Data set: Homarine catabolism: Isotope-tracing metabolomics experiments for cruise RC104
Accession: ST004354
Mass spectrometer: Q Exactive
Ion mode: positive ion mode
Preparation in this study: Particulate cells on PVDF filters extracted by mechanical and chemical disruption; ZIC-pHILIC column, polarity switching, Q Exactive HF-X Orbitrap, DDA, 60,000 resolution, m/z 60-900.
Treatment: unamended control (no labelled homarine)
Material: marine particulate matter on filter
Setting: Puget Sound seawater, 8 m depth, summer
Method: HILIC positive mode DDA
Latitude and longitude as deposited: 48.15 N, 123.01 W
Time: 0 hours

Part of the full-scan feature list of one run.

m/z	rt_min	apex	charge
165.0507	18.57	7.2e3	-
226.1799	18.59	6.6e3	-
156.9825	18.61	2.3e4	-
199.1691	18.61	7.7e3	-
426.9479	18.61	7.2e3	-
73.5323	18.63	3.5e4	-
84.0813	18.63	2.4e4	-
358.2007	18.63	8.7e3	-
99.0920	18.63	7.5e3	-
111.5410	18.63	7.1e3	-
123.0154	18.66	1.0e4	-
345.9154	18.66	8.2e3	-
145.0276	18.66	8.0e3	-
140.0166	18.66	7.9e3	-
88.0890	18.66	7.6e3	-
112.0872	18.66	6.3e3	-
498.9144	18.68	1.0e4	-
525.8928	18.68	8.0e3	-
141.1133	18.68	7.4e3	-
208.1694	18.68	7.3e3	-
158.1538	18.68	6.3e3	-
201.0011	18.70	1.3e4	-
319.1147	18.70	8.6e3	-
112.0507	18.70	7.9e3	-
409.9838	18.70	7.0e3	-
518.8920	18.70	7.0e3	-
223.0207	18.73	1.3e4	-
198.1276	18.73	7.1e3	-
130.0862	18.75	2.8e4	-
128.0706	18.75	9.9e3	-
229.0720	18.75	8.6e3	-
468.9049	18.75	8.1e3	-
229.1989	18.75	7.9e3	-
245.0197	18.75	6.3e3	-
73.0784	18.78	7.1e3	-
386.9679	18.78	6.4e3	-
99.0556	18.80	1.0e4	-
162.1276	18.80	7.7e3	-
308.9901	18.80	7.3e3	-
374.9615	18.80	7.0e3	-
398.9354	18.80	6.2e3	-
202.9969	18.82	1.1e4	-
747.8299	18.82	8.6e3	-
109.0763	18.82	8.0e3	-
524.8961	18.82	6.6e3	-
222.9523	18.84	9.6e3	-
416.9776	18.84	8.5e3	-
158.9860	18.84	7.5e3	-
397.9706	18.87	1.3e4	-
253.9520	18.87	9.2e3	-
362.9271	18.87	8.5e3	-
135.1015	18.89	1.0e4	-
123.3940	18.89	1.0e4	-
352.2590	18.89	9.1e3	-
142.0479	18.91	1.2e4	-
290.2685	18.91	8.1e3	-
375.1157	18.91	7.8e3	-
274.2737	18.91	7.7e3	-
150.0266	18.91	7.2e3	-
192.9539	18.91	7.0e3	-
74.0328	18.91	6.4e3	-
543.9408	18.93	7.9e3	-
396.3943	18.96	7.4e3	-
226.0529	18.96	7.4e3	-
183.0348	18.98	1.4e4	-
188.9233	18.98	9.6e3	-
259.0080	18.98	6.8e3	-
103.0869	18.98	6.5e3	-
183.0806	18.98	6.4e3	-
89.0602	18.98	6.4e3	-
225.9839	19.01	8.1e3	-
87.0558	19.01	6.5e3	-
142.0478	19.03	1.2e4	-
167.0126	19.03	8.6e3	-
330.9751	19.03	8.4e3	-
178.1225	19.03	8.1e3	-
345.9155	19.05	8.3e3	-
649.8813	19.05	7.3e3	-
125.0821	19.05	6.3e3	-
172.1159	19.07	8.4e3	-
224.9872	19.07	8.1e3	-
95.0188	19.07	7.8e3	-
112.0508	19.07	7.8e3	-
73.0403	19.07	7.4e3	-
436.3417	19.07	6.8e3	-
154.0048	19.10	7.2e3	-
303.9587	19.12	1.1e4	-
240.9854	19.12	9.1e3	-
181.9942	19.12	8.2e3	-
226.1800	19.12	7.8e3	-
384.4025	19.12	7.7e3	-
74.5311	19.12	7.7e3	-
158.9860	19.12	6.5e3	-
415.9812	19.15	9.3e3	-
392.2871	19.15	9.0e3	-
470.9376	19.15	8.2e3	-
125.0470	19.15	8.0e3	-
181.1626	19.15	7.4e3	-
142.0037	19.17	1.2e4	-
242.9955	19.17	7.2e3	-
331.0106	19.17	6.6e3	-
312.0160	19.17	6.4e3	-
137.0559	19.19	9.7e3	-
153.0505	19.22	1.1e4	-
238.0347	19.22	7.6e3	-
268.9769	19.22	7.4e3	-
193.1335	19.22	6.5e3	-
200.0341	19.27	8.1e3	-
256.2633	19.27	7.1e3	-
106.0378	19.27	6.4e3	-
222.9523	19.29	1.0e4	-
178.0824	19.29	8.1e3	-
101.0794	19.31	7.5e3	-
141.0221	19.31	7.3e3	-
244.9344	19.33	8.0e3	-
142.1226	19.33	7.1e3	-
642.8875	19.33	6.7e3	-
141.0064	19.33	6.5e3	-
289.9839	19.33	6.5e3	-
324.9676	19.33	6.3e3	-
123.3940	19.36	9.8e3	-
88.0881	19.36	8.7e3	-
375.1159	19.36	8.6e3	-
150.0267	19.36	8.5e3	-
308.9568	19.36	7.4e3	-
214.9021	19.36	6.4e3	-
177.0545	19.41	2.1e4	-
269.9737	19.41	1.1e4	-
163.0751	19.41	6.9e3	-
290.2685	19.41	6.4e3	-
222.0239	19.43	1.2e4	-
89.0602	19.43	8.3e3	-
524.8961	19.43	7.3e3	-
142.0479	19.45	1.6e4	-
176.1222	19.45	1.1e4	-
502.9145	19.45	9.5e3	-
156.9825	19.48	2.3e4	-
255.0973	19.48	9.2e3	-
73.0782	19.48	8.1e3	-
213.2813	19.48	6.2e3	-
83.0393	19.50	1.1e4	-
418.9515	19.50	9.7e3	-
243.0163	19.50	9.3e3	-
125.0469	19.50	8.3e3	-
543.9407	19.50	6.5e3	-
184.0317	19.52	6.8e3	-
259.0081	19.52	6.4e3	-
113.0712	19.55	9.7e3	-
181.9942	19.55	7.6e3	-
179.0636	19.55	7.5e3	-
132.1494	19.55	6.4e3	-
130.0975	19.57	1.9e4	-
226.1588	19.57	1.1e4	-
123.0655	19.57	9.6e3	-
147.0077	19.57	7.9e3	-
253.9520	19.57	7.4e3	-
142.1226	19.57	6.6e3	-
279.0010	19.59	9.8e3	-
244.0235	19.59	9.2e3	-
647.8830	19.59	8.5e3	-
241.9987	19.59	7.7e3	-
201.1344	19.59	7.5e3	-
127.0979	19.62	2.2e4	-
91.0547	19.62	1.5e4	-
123.0552	19.62	1.3e4	-
165.0302	19.62	7.4e3	-
100.0509	19.62	6.5e3	-
331.0104	19.62	6.5e3	-
219.9892	19.64	2.2e4	-
167.0613	19.64	1.2e4	-
180.9975	19.64	9.5e3	-
329.9639	19.64	8.1e3	-
104.0495	19.64	7.7e3	-
245.0197	19.66	8.0e3	-
525.8929	19.66	6.7e3	-
183.0807	19.66	6.7e3	-
374.9618	19.66	6.4e3	-
257.9620	19.66	6.3e3	-
274.2738	19.68	9.5e3	-
229.1989	19.68	9.1e3	-
117.1024	19.68	9.1e3	-
375.1157	19.68	8.2e3	-
309.9536	19.68	6.3e3	-
129.1135	19.71	7.7e3	-
216.0053	19.71	6.3e3	-
112.0872	19.73	9.5e3	-
156.0766	19.73	7.5e3	-
308.9568	19.73	7.3e3	-
187.1263	19.73	6.7e3	-
161.9988	19.76	8.9e3	-
232.1137	19.76	7.5e3	-
242.9955	19.76	7.0e3	-
256.2632	19.78	1.2e4	-
117.0661	19.78	9.5e3	-
234.1850	19.78	8.4e3	-
147.0076	19.78	7.6e3	-
118.1228	19.78	7.6e3	-
88.0889	19.81	8.6e3	-
416.9775	19.81	8.5e3	-
495.8828	19.81	8.1e3	-
